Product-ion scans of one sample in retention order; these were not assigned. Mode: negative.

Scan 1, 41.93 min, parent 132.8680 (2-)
71.013 3
72.993 1
76.970 2
106.041 1
115.004 6
132.868 100

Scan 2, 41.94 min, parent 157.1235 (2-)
57.034 2
59.013 2
75.008 1
97.066 8
111.082 2
113.061 3
113.097 6
130.041 1
139.076 7
157.123 100

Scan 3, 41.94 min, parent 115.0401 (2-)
59.013 19
69.034 2
71.013 4
71.050 100
73.040 70
74.024 4
97.029 23
105.628 2
115.040 57
125.508 2

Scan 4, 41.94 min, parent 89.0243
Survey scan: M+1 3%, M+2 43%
59.013 55
68.911 3
89.024 100

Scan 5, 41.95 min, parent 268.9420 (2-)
59.013 9
62.964 3
97.066 3
164.931 40
166.911 100
182.942 9
184.921 30
208.921 79
225.223 23
226.932 78

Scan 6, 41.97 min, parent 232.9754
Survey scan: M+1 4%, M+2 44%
59.013 100
188.986 6
214.914 8

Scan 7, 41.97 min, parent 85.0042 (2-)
50.458 2
50.829 1
53.182 2
57.356 1
57.993 10
67.560 1
71.084 1
81.578 1
85.004 100
91.632 2

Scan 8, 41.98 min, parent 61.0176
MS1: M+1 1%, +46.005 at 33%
60.988 3
60.993 2
61.018 100

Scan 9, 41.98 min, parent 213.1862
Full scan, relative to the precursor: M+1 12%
114.936 2
213.186 100

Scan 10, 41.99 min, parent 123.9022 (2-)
82.030 2
82.041 3
91.632 1
91.635 1
123.902 100

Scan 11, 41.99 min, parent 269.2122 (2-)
59.013 5
164.931 10
166.911 22
182.942 3
184.921 8
208.921 12
225.223 11
226.932 21
251.201 5
269.212 100

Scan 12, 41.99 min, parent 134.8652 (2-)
65.998 1
134.865 100

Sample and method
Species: Mus musculus
Instrument: Thermo Exactive Plus Orbitrap
Preparation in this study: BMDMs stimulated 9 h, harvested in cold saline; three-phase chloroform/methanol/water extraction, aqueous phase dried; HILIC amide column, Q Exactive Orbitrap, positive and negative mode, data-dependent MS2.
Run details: method: HILIC, negative mode; genotype: wild type; time: 9 h; material: bone marrow-derived macrophages; treatment: medium control (no LPS, complete medium)
Dataset: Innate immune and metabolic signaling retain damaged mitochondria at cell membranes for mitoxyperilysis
